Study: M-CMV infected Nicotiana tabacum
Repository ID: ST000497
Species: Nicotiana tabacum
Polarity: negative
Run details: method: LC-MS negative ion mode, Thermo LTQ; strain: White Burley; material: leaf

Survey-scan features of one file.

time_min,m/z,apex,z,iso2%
6.19,764.6,1.7e3,-,-
6.19,700.8,1.7e3,-,-
6.19,745.6,1.6e3,-,-
6.19,296.7,1.2e3,-,-
6.19,496.5,1.1e3,-,-
6.20,506.8,6.4e3,-,-
6.20,610.9,6.1e3,-,-
6.20,642.9,6.0e3,-,-
6.20,401.2,5.6e3,-,-
6.20,638.7,5.4e3,-,-
6.20,342.3,4.9e3,-,-
6.20,641.3,4.5e3,-,-
6.20,594.8,3.6e3,-,-
6.20,732.8,3.5e3,-,-
6.20,397.9,3.5e3,-,-
6.20,150.0,3.1e3,-,-
6.20,679.5,2.4e3,-,-
6.20,421.4,2.2e3,-,-
6.20,629.0,2.1e3,-,-
6.20,209.1,2.0e3,-,-
6.20,323.3,2.0e3,-,-
6.20,780.8,1.9e3,-,-
6.20,485.7,1.8e3,-,-
6.20,412.0,1.4e3,-,-
6.20,627.6,1.3e3,-,-
6.20,895.5,1.3e3,-,-
6.20,415.2,1.1e3,-,-
6.21,720.8,5.4e3,1,21
6.21,387.2,3.8e3,-,-
6.21,710.6,2.8e3,-,-
6.21,464.9,2.4e3,-,-
6.21,757.6,2.0e3,-,-
6.21,628.3,1.7e3,-,-
6.21,796.7,1.7e3,-,-
6.21,695.6,4.0e3,-,-
6.21,843.9,3.5e3,-,-
6.21,402.2,2.8e3,-,-
6.21,381.4,2.7e3,-,-
6.21,588.7,2.3e3,-,-
6.21,608.6,1.9e3,-,-
6.21,942.1,1.7e3,-,-
6.21,685.9,1.6e3,-,-
6.21,382.8,1.3e3,-,-
6.21,959.1,1.3e3,-,-
6.21,841.6,1.2e3,-,-
6.21,713.4,9.3e2,-,-
6.22,829.9,4.6e3,-,-
6.22,883.2,4.0e3,-,-
6.22,326.6,3.8e3,-,-
6.22,600.5,3.8e3,-,-
6.22,369.5,3.3e3,-,-
6.22,153.1,2.8e3,-,-
6.22,903.2,2.6e3,-,-
6.22,733.5,2.5e3,-,-
6.22,793.7,2.3e3,-,-
6.22,324.7,1.6e3,-,-
6.22,935.3,1.4e3,-,-
6.22,413.0,1.4e3,-,-
6.22,527.7,1.2e3,-,-
6.22,916.7,1.2e3,-,-
6.23,674.6,5.6e3,-,-
6.23,743.6,5.4e3,1,-
6.23,389.2,5.0e3,-,-
6.23,728.6,4.7e3,1,-
6.23,392.0,4.5e3,-,-
6.23,822.3,4.5e3,-,-
6.23,869.6,3.5e3,-,-
6.23,775.8,3.3e3,-,-
6.23,599.7,2.9e3,-,-
6.23,694.8,2.8e3,-,-
6.23,934.0,2.0e3,-,-
6.23,944.8,2.0e3,-,-
6.23,880.2,1.5e3,-,-
6.23,787.7,1.3e3,-,-
6.23,553.6,1.1e3,-,-
6.24,337.5,2.2e3,-,-
6.24,691.7,1.8e3,-,-
6.24,746.7,9.5e2,-,-
6.24,566.8,8.9e2,-,-
6.24,905.8,8.7e2,-,-
6.24,672.6,8.6e2,-,-
6.24,882.1,7.1e2,-,-
6.24,931.0,4.7e3,-,-
6.24,507.4,2.8e3,-,-
6.24,829.7,1.8e3,-,-
6.24,794.2,1.7e3,-,-
6.24,933.0,1.6e3,-,-
6.24,826.9,1.0e3,-,-
6.24,238.1,7.7e2,-,-
6.25,693.5,4.2e3,-,-
6.25,741.6,3.8e3,1,-
6.25,894.2,2.0e3,-,-
6.25,954.0,1.3e3,1,-
6.25,907.8,8.6e2,-,-
6.25,217.0,7.5e2,-,-
6.26,929.7,4.6e3,-,-
6.26,913.4,3.7e3,1,-
6.26,506.9,2.3e3,-,-
6.26,250.6,2.1e3,-,-
6.26,952.4,8.3e2,-,-
6.27,282.4,2.0e3,-,-
6.27,188.1,1.5e3,-,-
6.27,956.7,8.0e2,-,-
6.27,172.3,3.1e3,-,-
6.27,114.1,1.6e3,-,-
6.28,251.0,2.9e3,-,-
6.28,348.9,1.1e3,-,-
6.28,286.9,1.0e3,-,-
6.28,230.0,8.7e2,-,-
6.29,334.7,2.5e3,-,-
6.29,195.1,1.7e3,-,-
6.29,278.6,1.2e3,-,-
6.29,312.5,1.0e3,-,-
6.29,231.0,9.6e2,-,-
6.29,896.3,9.4e2,-,-
6.29,462.5,9.1e2,-,-
6.29,176.1,8.5e2,-,-
6.30,418.7,9.9e2,-,-
6.30,384.7,9.3e2,-,-
6.30,210.1,8.2e2,-,-
6.31,264.4,1.4e3,-,-
6.31,364.0,7.6e2,-,-
6.31,301.2,7.4e2,-,-
6.31,370.7,1.3e3,-,-
6.31,265.1,1.2e3,-,-
6.31,484.9,9.8e2,-,-
6.31,327.1,9.0e2,-,-
6.31,362.7,7.3e2,-,-
6.32,250.8,4.6e3,-,-
6.32,334.0,1.2e3,-,-
6.32,356.1,8.7e2,-,-
6.32,315.1,7.5e2,-,-
6.33,440.7,2.6e3,-,-
6.33,118.1,1.6e3,-,-
6.33,280.4,1.0e3,-,-
6.33,270.3,1.0e3,-,-
6.33,272.3,9.8e2,-,-
6.33,498.8,7.4e2,-,-
6.33,316.3,7.2e2,-,-
6.34,272.8,2.0e3,-,-
6.34,247.0,9.3e2,-,-
6.34,344.7,7.0e2,-,-
6.36,366.9,8.0e2,-,-
6.36,222.0,7.6e2,-,-
6.36,378.9,7.8e2,-,-
6.36,330.8,7.4e2,-,-
6.36,449.1,7.4e2,-,-
6.37,228.2,1.8e3,-,-
6.37,267.0,1.5e3,1,-
6.38,320.8,7.1e2,-,-
6.39,244.9,1.1e3,-,-
6.39,350.8,1.0e3,-,-
6.40,127.0,3.4e3,-,-
6.40,313.0,1.1e3,-,-
6.40,252.1,7.8e2,-,-
6.40,350.4,7.4e2,-,-
6.40,146.0,4.5e3,-,-
6.40,134.0,3.0e3,-,-
6.40,206.9,1.8e3,-,-
6.40,120.1,1.8e3,-,-
6.40,142.1,1.4e3,-,-
6.40,215.2,1.2e3,-,-
6.40,316.8,8.4e2,-,-
6.40,220.2,8.0e2,-,-
6.40,518.3,7.8e2,-,-
6.41,111.1,2.4e3,-,-
6.41,204.2,1.2e3,-,-
6.42,258.9,8.1e2,-,-
6.44,160.2,1.5e3,-,-
6.44,264.2,9.2e2,-,-
6.45,122.1,5.5e3,-,-
6.45,206.3,1.0e3,-,-
6.45,266.8,1.5e3,-,-
6.45,110.1,7.4e2,-,-
6.47,178.2,1.8e3,-,-
6.47,236.8,1.6e3,-,-
6.47,314.7,8.1e2,-,-
6.48,250.3,1.7e3,-,-
6.48,233.1,7.4e2,-,-
6.49,98.2,2.8e3,-,-
6.49,222.4,2.6e3,-,-
6.49,192.1,1.0e3,-,-
6.49,329.1,9.0e2,-,-
6.53,156.2,1.8e3,-,-
6.54,178.2,1.3e3,-,-
6.54,328.8,7.0e2,-,-
6.56,237.2,7.2e2,-,-
6.58,192.9,2.1e3,-,-
6.60,282.6,1.4e3,-,-
6.65,96.4,2.5e3,-,-
6.67,178.3,2.2e3,-,-
6.67,222.1,7.3e2,-,-
6.68,236.6,1.7e3,-,-
6.78,222.1,1.2e3,-,-
6.80,278.8,8.6e2,-,-
6.85,122.2,6.1e3,-,-
6.92,178.3,2.1e3,-,-
7.07,279.2,7.1e2,-,-
7.25,222.1,1.2e3,-,-
7.37,178.3,2.1e3,-,-
